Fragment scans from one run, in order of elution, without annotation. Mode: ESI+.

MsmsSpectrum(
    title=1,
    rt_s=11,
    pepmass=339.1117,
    m_z=[105.0333,163.0721,198.9966,233.9667,258.9630,270.9235,276.9761,308.9086,337.1055,339.1123],
    RelativeIntensity=[12,6,6,5,25,5,5,13,100,4]
)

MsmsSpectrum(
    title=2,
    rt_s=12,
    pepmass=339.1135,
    m_z=[105.0335,163.0753,181.0530,197.0176,198.9951,215.0269,233.9728,258.9635,260.9599,276.9759,290.9017,308.9085,337.1056,337.1995],
    RelativeIntensity=[12,4,5,6,6,5,4,31,4,8,9,4,100,6]
)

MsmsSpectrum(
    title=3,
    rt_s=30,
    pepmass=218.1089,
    m_z=[95.0482,105.0361,106.0378,123.0427,128.1085,129.0236,160.9924,165.0439,173.0129,174.9846,179.0045,189.0108,191.0230,197.0130,198.9973,200.9909,215.0221,218.1068],
    RelativeIntensity=[17,40,15,17,23,39,27,34,60,20,41,21,43,72,16,22,100,49]
)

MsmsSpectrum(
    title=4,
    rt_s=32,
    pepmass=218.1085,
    m_z=[105.0358,129.0230,145.0172,147.0309,156.9714,160.9944,163.0301,165.0449,173.0166,174.0034,174.0975,174.9865,179.0030,191.0243,197.0126,198.9964,215.0254,218.1095],
    RelativeIntensity=[100,26,22,27,19,26,19,19,22,19,16,27,64,42,82,36,97,47]
)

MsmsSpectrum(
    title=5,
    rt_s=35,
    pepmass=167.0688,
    m_z=[84.9601,91.0531,93.0685,95.0525,102.9705,103.0547,105.0346,106.0455,120.0806,120.9821,121.0834,124.0765],
    RelativeIntensity=[100,6,6,5,27,37,11,5,63,8,15,12]
)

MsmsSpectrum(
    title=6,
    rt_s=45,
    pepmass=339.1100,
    m_z=[105.0339,149.0564,157.0844,163.0772,169.0165,187.0284,191.0601,198.9970,205.0382,207.0590,209.0731,219.0569,233.9649,237.0666,258.9633,337.1057,339.1132],
    RelativeIntensity=[11,4,35,12,4,7,4,4,7,13,10,8,5,7,22,100,5]
)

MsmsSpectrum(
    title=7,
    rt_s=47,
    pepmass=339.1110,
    m_z=[105.0331,157.0849,163.0748,191.0621,197.0140,198.9928,205.0398,207.0611,215.0246,231.0594,239.0186,257.0339,258.9643,259.9649,275.0443,337.1050,337.2024],
    RelativeIntensity=[6,16,7,4,6,4,6,6,4,5,4,5,21,4,6,100,4]
)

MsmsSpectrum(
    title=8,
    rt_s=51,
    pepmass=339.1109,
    m_z=[105.0371,136.0759,157.0848,163.0800,167.0693,173.0491,181.0829,183.1000,189.0484,198.9950,209.0742,239.0227,257.0312,258.9628,263.1077,276.9749,337.1064,339.1137],
    RelativeIntensity=[9,6,12,8,7,5,5,6,6,8,6,7,7,22,5,11,100,6]
)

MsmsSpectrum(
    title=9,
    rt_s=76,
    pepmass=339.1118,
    m_z=[105.0332,163.0762,181.0838,183.1003,198.9973,203.0569,215.0231,217.0753,233.0526,245.0312,257.0413,258.9638,276.9730,337.1062],
    RelativeIntensity=[5,11,8,14,11,5,6,8,5,5,4,18,7,100]
)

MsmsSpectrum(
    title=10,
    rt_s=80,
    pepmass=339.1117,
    m_z=[105.0325,163.0779,181.0839,183.0988,198.9949,215.0269,258.9648,260.9211,276.9736,308.9056,337.1043],
    RelativeIntensity=[9,7,6,8,4,5,15,5,8,7,100]
)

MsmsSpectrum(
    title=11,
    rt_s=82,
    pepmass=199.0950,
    m_z=[84.9585,86.0965,95.0483,105.0450,106.9925,120.9529,125.0040,132.9677,138.9654,140.9620,156.9741,158.9703,174.0010,174.9836,176.9813,192.9853,194.9926],
    RelativeIntensity=[5,5,4,5,14,8,8,5,11,7,30,23,5,100,56,13,20]
)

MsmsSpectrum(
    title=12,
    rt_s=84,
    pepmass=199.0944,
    m_z=[79.0545,97.0059,105.0447,106.9933,120.9535,125.0019,138.9621,140.9603,156.9741,158.9716,170.9631,174.0037,174.9840,175.9848,176.9804,192.9882,194.9915,197.0126],
    RelativeIntensity=[6,4,5,9,6,9,15,13,23,17,5,8,100,5,55,12,16,9]
)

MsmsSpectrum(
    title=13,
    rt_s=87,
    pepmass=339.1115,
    m_z=[105.0331,163.0779,207.0599,215.0101,217.0040,217.0746,257.0708,258.9604,276.9768,290.8955,321.0526,337.1063,339.1150],
    RelativeIntensity=[16,9,4,4,5,5,4,23,10,5,5,100,8]
)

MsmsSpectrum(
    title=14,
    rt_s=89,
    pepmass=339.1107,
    m_z=[105.0336,163.0793,198.9961,215.0215,258.9632,290.9015,303.0491,337.1054],
    RelativeIntensity=[6,5,7,5,17,4,5,100]
)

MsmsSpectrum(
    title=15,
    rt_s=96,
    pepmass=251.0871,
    m_z=[84.9588,98.9756,105.0316,123.0449,139.0391,163.0287,174.9854,181.0142,198.9299,201.0070,209.0100,215.0233,216.9420,227.0256,234.9516,235.9512,239.0590,248.9400],
    RelativeIntensity=[4,5,5,5,15,4,7,6,10,4,4,6,16,5,100,5,4,5]
)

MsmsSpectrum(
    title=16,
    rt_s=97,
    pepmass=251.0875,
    m_z=[105.0326,110.9734,139.0396,179.0033,197.0143,198.9298,215.0237,216.9434,234.9525,235.9520,239.0642,248.9401],
    RelativeIntensity=[5,5,11,5,6,6,10,18,100,6,5,6]
)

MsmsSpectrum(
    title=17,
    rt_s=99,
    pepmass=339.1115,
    m_z=[105.0338,139.0391,163.0767,181.0476,258.9644,279.0751,303.0490,308.9113,321.0466,337.1042,339.1143],
    RelativeIntensity=[13,5,7,4,18,5,6,6,4,100,4]
)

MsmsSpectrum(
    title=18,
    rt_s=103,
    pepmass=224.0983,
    m_z=[84.9594,120.0454,123.0474,135.0122,138.9625,139.0381,148.9538,156.9757,158.9947,163.0298,163.1251,166.9597,174.9855,176.9796,184.9700,197.0139,202.9712,215.0231],
    RelativeIntensity=[13,5,6,7,16,8,6,21,10,5,7,9,100,10,61,7,6,10]
)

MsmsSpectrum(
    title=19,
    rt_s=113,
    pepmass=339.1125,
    m_z=[105.0347,163.0743,198.9960,215.0251,258.9640,308.9078,313.9269,337.1051,339.1094],
    RelativeIntensity=[15,5,6,5,18,5,4,100,7]
)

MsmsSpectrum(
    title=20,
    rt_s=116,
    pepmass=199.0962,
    m_z=[78.9986,93.0712,105.0334,106.9918,125.0032,137.1078,138.9622,140.9597,145.0230,153.0231,156.9719,158.9728,174.9849,175.9892,176.9816,177.9802,194.9918,197.0142],
    RelativeIntensity=[6,8,13,6,7,11,10,10,7,8,29,18,100,12,60,8,27,8]
)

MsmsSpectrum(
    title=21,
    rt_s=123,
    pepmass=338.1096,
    m_z=[105.0315,137.0590,149.0626,167.0714,197.0119,215.0230,215.0598,217.0365,240.9556,258.9650,259.0511,275.0412,276.9126,294.9199,308.9111,312.9257,314.9232,338.1110],
    RelativeIntensity=[19,17,12,17,22,29,28,14,14,58,13,15,13,19,14,37,16,100]
)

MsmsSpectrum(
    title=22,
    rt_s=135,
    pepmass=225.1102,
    m_z=[105.0327,112.0381,123.0824,138.9631,156.9739,165.1367,173.0116,174.9848,175.9849,176.9830,184.9700,197.0146,200.9500,202.9825,207.1543,215.0228,217.0806,225.1109],
    RelativeIntensity=[11,7,8,10,28,6,6,100,8,10,52,6,6,12,7,8,6,23]
)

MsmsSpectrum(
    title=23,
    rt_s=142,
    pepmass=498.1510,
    m_z=[125.0588,133.0513,153.0549,170.0571,185.0811,186.0850,197.0827,206.0560,209.0803,227.0893,251.1263,259.0619,268.0692,283.1523,317.0845,337.1055,403.0935,471.1171],
    RelativeIntensity=[5,6,23,8,100,6,6,6,6,6,10,6,7,8,13,11,6,7]
)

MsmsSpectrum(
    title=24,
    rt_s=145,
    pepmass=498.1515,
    m_z=[133.0500,153.0541,154.0618,167.0702,185.0812,186.0848,207.0629,209.0807,227.0923,251.1271,259.0673,268.0724,281.1359,283.1546,317.0829,337.1036,403.0929,471.1133],
    RelativeIntensity=[5,12,10,5,100,13,5,6,6,12,5,5,6,9,12,6,7,7]
)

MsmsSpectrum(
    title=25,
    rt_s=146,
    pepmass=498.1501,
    m_z=[133.0479,153.0561,154.0622,170.0580,185.0819,186.0845,197.0815,209.0836,227.0948,251.1254,259.0681,268.0710,281.1319,283.1547,317.0832,337.1045,403.0932,471.1068],
    RelativeIntensity=[4,19,7,7,100,9,7,8,6,13,7,9,6,4,13,5,6,5]
)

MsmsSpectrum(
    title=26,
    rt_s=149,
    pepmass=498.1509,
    m_z=[153.0555,154.0631,170.0579,185.0813,186.0855,197.0817,209.0822,219.0193,227.0917,251.1263,259.0669,268.0723,283.1528,301.0701,313.0597,317.0846,403.0930,471.1105],
    RelativeIntensity=[22,8,7,100,11,6,8,5,7,9,9,11,5,5,6,9,10,6]
)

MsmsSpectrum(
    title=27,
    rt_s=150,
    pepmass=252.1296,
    m_z=[107.0610,108.0687,121.0764,163.0326,174.9850,191.1553,197.0126,198.9308,216.9433,219.1509,220.1561,223.0297,234.1500,234.9527,235.9509,237.1609,241.0384,252.1289],
    RelativeIntensity=[9,15,12,9,10,44,8,11,28,65,10,10,11,100,15,68,19,40]
)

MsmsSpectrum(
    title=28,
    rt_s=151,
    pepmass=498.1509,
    m_z=[133.0498,153.0552,154.0636,167.0709,170.0567,185.0818,186.0859,197.0832,209.0817,237.0304,251.1267,259.0676,268.0713,283.1517,301.0638,317.0867,403.0932,471.1158],
    RelativeIntensity=[5,20,8,5,7,100,8,7,7,5,11,7,8,7,6,11,8,5]
)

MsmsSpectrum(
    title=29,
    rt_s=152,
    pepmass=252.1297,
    m_z=[102.0932,107.0594,116.1076,123.1160,185.0477,187.0294,191.1551,198.9303,213.0440,216.9416,219.1494,223.0298,234.1520,234.9523,235.9516,237.1632,241.0376,252.1309],
    RelativeIntensity=[6,11,11,7,8,7,22,7,7,30,17,7,14,100,17,17,9,58]
)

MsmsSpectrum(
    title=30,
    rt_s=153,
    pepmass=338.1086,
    m_z=[153.0542,158.9984,159.0699,167.0715,185.0809,229.0777,233.9689,235.0607,237.1633,241.0409,258.9653,276.9085,276.9721,294.9178,308.9131,312.9305,321.1667,338.1085],
    RelativeIntensity=[24,16,16,19,16,14,16,18,15,19,40,18,19,48,19,18,14,100]
)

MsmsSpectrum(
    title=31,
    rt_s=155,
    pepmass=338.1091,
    m_z=[107.0871,215.0615,217.0784,223.0197,229.0770,257.0703,258.9640,259.0501,259.9653,261.0679,265.0768,269.0757,276.9147,276.9735,279.0923,294.9173,312.9309,338.1075],
    RelativeIntensity=[24,31,28,27,32,30,68,24,26,34,32,26,23,25,27,61,62,100]
)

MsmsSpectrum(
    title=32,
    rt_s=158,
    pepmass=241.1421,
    m_z=[95.0512,98.9750,105.0343,111.0325,126.0547,127.0596,153.0231,163.0765,171.0333,181.0543,183.0345,197.0128,197.0518,199.0647,217.0761,225.0456,235.0883,241.1420],
    RelativeIntensity=[7,9,34,7,69,13,8,10,10,15,9,9,10,28,55,15,9,100]
)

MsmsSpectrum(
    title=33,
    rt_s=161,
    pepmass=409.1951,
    m_z=[261.0662,343.1441,391.1954,392.1988,407.1899,409.1936],
    RelativeIntensity=[5,4,80,17,31,100]
)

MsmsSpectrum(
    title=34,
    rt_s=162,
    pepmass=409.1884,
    m_z=[229.1192,345.1905,347.1715,391.1950,392.1990,407.1905,409.1877],
    RelativeIntensity=[3,2,3,53,10,24,100]
)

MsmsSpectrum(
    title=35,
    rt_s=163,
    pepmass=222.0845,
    m_z=[95.0594,96.0692,98.9756,105.0337,109.0765,116.9847,120.0793,121.0908,122.0960,132.0803,147.0704,165.0820,174.9879,176.9821,179.1565,194.9954,204.1381,207.1496],
    RelativeIntensity=[6,13,19,6,11,6,7,13,6,6,8,11,15,12,17,7,10,100]
)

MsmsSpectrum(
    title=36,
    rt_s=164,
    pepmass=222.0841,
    m_z=[96.0681,98.9757,105.0364,106.0650,107.0734,109.0755,116.9812,118.0636,132.0832,134.9969,152.9566,158.9710,174.9853,176.9801,179.1547,184.9700,204.1386,207.1493],
    RelativeIntensity=[14,13,7,10,8,13,7,7,8,7,7,7,17,11,33,6,23,100]
)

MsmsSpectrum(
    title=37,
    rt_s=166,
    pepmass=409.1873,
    m_z=[106.0278,109.0290,124.0395,141.0561,181.0497,203.0526,250.0717,268.0824,319.1352,363.1656,391.1931,392.1942,407.1886,409.1895],
    RelativeIntensity=[22,6,44,5,7,4,7,12,4,7,26,6,100,64]
)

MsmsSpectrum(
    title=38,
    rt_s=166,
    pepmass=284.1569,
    m_z=[107.0487,123.0797,126.0559,167.0712,172.0607,191.1560,215.0262,215.0598,217.0775,219.1541,233.0677,234.9492,237.1614,247.1456,265.1422,266.1460,282.1424,284.1544],
    RelativeIntensity=[4,6,4,13,9,6,9,9,6,4,11,5,5,10,100,15,9,35]
)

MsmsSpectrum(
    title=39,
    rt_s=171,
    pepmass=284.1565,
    m_z=[145.0468,177.0451,197.0512,215.0591,233.0678,241.0356,244.0854,247.1306,265.1435,266.1465,282.1406,284.1558],
    RelativeIntensity=[4,4,6,4,7,4,6,5,100,16,10,33]
)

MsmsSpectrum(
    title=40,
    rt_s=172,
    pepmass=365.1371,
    m_z=[95.0483,105.0305,137.0607,150.0660,167.0340,181.0443,207.0646,215.0587,217.0787,223.0282,235.0976,237.0249,241.0411,243.0987,347.1494,349.1424,363.1977,365.1368],
    RelativeIntensity=[6,8,6,6,8,7,7,7,7,9,6,6,10,8,6,6,6,100]
)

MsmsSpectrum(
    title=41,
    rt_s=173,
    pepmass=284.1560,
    m_z=[197.0143,215.0237,223.0300,241.0378,265.1426,265.1893,266.1464,282.1389,282.1704,284.1559],
    RelativeIntensity=[4,5,5,7,100,6,19,7,5,30]
)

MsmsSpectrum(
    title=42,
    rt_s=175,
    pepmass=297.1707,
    m_z=[102.0923,137.0606,179.0044,191.1550,197.0143,202.1089,213.0456,215.0242,231.0560,233.1681,233.9684,249.0659,258.9633,261.1622,279.1705,280.1737,295.1533,297.1700],
    RelativeIntensity=[7,5,5,6,5,5,7,11,10,8,7,5,8,19,26,5,9,100]
)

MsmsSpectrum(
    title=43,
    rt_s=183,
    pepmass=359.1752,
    m_z=[105.0344,181.0549,199.0653,215.0599,217.0760,218.0798,233.0713,235.0869,236.0908,359.1700],
    RelativeIntensity=[5,5,25,9,84,6,15,100,6,4]
)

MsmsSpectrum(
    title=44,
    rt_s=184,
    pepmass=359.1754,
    m_z=[105.0340,181.0529,199.0658,215.0615,217.0762,218.0807,233.0713,235.0870,236.0880],
    RelativeIntensity=[4,7,35,8,87,7,16,100,6]
)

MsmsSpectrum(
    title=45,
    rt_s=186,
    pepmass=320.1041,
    m_z=[98.9759,116.9876,129.0710,134.9987,158.9978,159.0805,161.0968,167.0705,177.0087,181.0507,187.0764,189.0917,199.0646,217.0748,219.1057,235.0857,249.1141,301.1556],
    RelativeIntensity=[100,41,18,24,26,43,17,81,31,38,46,26,22,29,26,52,43,35]
)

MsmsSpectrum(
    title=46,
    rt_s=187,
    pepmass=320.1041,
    m_z=[98.9758,107.0511,116.9869,134.9974,137.0613,158.9965,159.0811,167.0711,177.0084,181.0506,181.0866,187.0771,189.0916,205.0855,219.1047,229.0411,249.1140,291.0415],
    RelativeIntensity=[100,14,43,15,11,25,26,66,16,41,14,27,17,13,16,12,31,16]
)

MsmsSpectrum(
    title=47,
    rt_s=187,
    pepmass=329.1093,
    m_z=[98.9754,116.9860,134.9974,149.0605,158.9984,159.0817,167.0716,177.0074,181.0495,181.0870,187.0763,189.0923,193.1348,203.0622,204.0791,219.1016,249.1126,327.1795],
    RelativeIntensity=[95,41,23,23,37,24,100,19,67,22,42,18,20,16,16,26,40,19]
)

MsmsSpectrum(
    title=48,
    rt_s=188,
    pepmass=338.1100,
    m_z=[98.9744,134.9969,137.0592,159.0806,167.0719,181.0514,215.0219,232.0746,233.0707,249.1171,258.9608,294.9158,319.1523,320.1957,320.2282,323.1956,336.1470,338.1095],
    RelativeIntensity=[79,32,29,23,62,76,48,33,24,27,24,25,25,24,25,36,29,100]
)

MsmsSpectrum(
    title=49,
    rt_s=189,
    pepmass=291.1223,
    m_z=[95.0852,102.0913,133.1015,145.0508,151.0400,151.0771,160.9922,169.0516,179.0029,181.0513,185.0530,197.0135,202.1104,203.0581,215.0236,215.0624,217.0778,291.1224],
    RelativeIntensity=[7,5,6,16,13,6,11,6,30,11,6,37,12,9,53,12,6,100]
)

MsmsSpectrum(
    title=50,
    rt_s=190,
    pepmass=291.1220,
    m_z=[99.0446,105.0346,109.1015,125.0592,143.0930,145.0503,149.0974,151.0413,160.9936,179.0038,191.0786,197.0132,215.0236,243.0933,261.1033,264.0888,289.1418,291.1223],
    RelativeIntensity=[6,8,6,8,8,7,7,8,9,29,6,35,68,10,10,7,7,100]
)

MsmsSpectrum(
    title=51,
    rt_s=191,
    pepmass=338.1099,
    m_z=[105.0342,107.0504,167.0708,179.0694,181.0529,197.0117,215.0229,234.0899,258.9647,276.9076,294.9228,312.9293,318.1534,319.1524,319.2020,321.1908,336.2226,338.1118],
    RelativeIntensity=[61,24,34,24,36,49,100,29,71,27,37,39,29,44,32,26,28,100]
)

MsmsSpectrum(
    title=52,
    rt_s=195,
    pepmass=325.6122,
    m_z=[128.9872,131.0867,145.0520,151.0396,159.0790,167.0713,181.0505,187.0769,202.1077,214.0168,232.0259,247.0527,249.1119,267.1572,305.1393,307.2054,323.1493,323.1854],
    RelativeIntensity=[13,14,27,18,21,36,55,16,27,15,19,14,20,15,42,16,100,37]
)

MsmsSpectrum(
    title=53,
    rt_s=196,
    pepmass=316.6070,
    m_z=[98.9758,105.0340,110.9752,116.9859,128.9883,134.9978,149.0610,150.0632,159.0821,167.0721,181.0509,187.0775,209.0474,214.0167,219.1040,232.0281,247.0871,249.1132],
    RelativeIntensity=[26,35,10,11,11,9,100,9,18,32,13,18,9,10,14,10,9,31]
)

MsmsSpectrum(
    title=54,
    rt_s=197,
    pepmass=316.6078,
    m_z=[98.9765,105.0341,110.9766,116.9872,128.9873,146.9985,149.0612,150.0642,159.0818,167.0716,181.0549,187.0766,204.0791,209.0498,219.1028,229.0377,232.0264,249.1129],
    RelativeIntensity=[24,34,9,8,11,7,100,9,10,28,5,13,5,5,6,5,8,20]
)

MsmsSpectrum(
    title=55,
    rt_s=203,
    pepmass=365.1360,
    m_z=[98.9769,105.0345,123.0434,137.0608,151.0733,158.9990,160.0781,163.0781,167.0724,181.0530,215.0243,242.1412,249.0655,277.0708,301.1361,349.2031,363.1430,363.1848],
    RelativeIntensity=[18,13,11,100,12,12,12,21,17,24,10,10,10,16,14,15,17,18]
)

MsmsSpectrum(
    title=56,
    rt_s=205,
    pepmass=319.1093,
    m_z=[98.9773,123.0449,150.0643,167.0363,167.0723,168.0758,181.0507,190.0437,204.0551,209.0147,216.0569,227.0258,227.0604,240.0850,245.0353,245.0721,263.0804,289.1007],
    RelativeIntensity=[24,16,15,31,100,17,50,19,15,19,14,19,16,65,26,25,17,17]
)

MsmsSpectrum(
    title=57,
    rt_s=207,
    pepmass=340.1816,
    m_z=[105.0336,161.0668,163.0292,163.0775,167.0722,181.0505,207.0560,233.0738,239.0615,240.0861,245.0733,251.0805,277.1002,313.0999,337.6748,338.1107,338.1759,340.1819],
    RelativeIntensity=[46,24,21,35,44,100,28,24,19,64,20,47,23,18,82,41,49,65]
)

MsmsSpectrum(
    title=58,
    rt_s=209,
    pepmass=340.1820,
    m_z=[105.0338,153.0577,163.0770,167.0715,181.0513,233.0730,237.0458,239.0609,245.0706,251.0847,257.0731,263.0813,320.2327,338.1105,338.1679,338.1998,338.2483,340.1835],
    RelativeIntensity=[33,12,29,17,100,10,11,15,18,12,27,24,10,22,29,14,11,21]
)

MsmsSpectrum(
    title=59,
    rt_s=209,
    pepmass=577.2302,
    m_z=[245.0728,261.1121,263.0826,263.1269,264.0847,265.1450,267.1592,291.1240,305.1404,307.1539,337.1079,338.1113,365.1384,387.1746,415.1691,416.1739,575.2118,577.2288],
    RelativeIntensity=[11,7,28,8,6,23,13,14,8,32,38,7,12,9,16,16,17,100]
)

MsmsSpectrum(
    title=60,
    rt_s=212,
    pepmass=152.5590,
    m_z=[56.9647,95.0169,97.9681,115.9756,133.9921,139.0098],
    RelativeIntensity=[34,33,100,34,42,34]
)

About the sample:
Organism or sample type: Homo sapiens
Acquired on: impact
Method: C18 RP-UHPLC, positive mode, Bruker Maxis Impact
Material: Urine
Project: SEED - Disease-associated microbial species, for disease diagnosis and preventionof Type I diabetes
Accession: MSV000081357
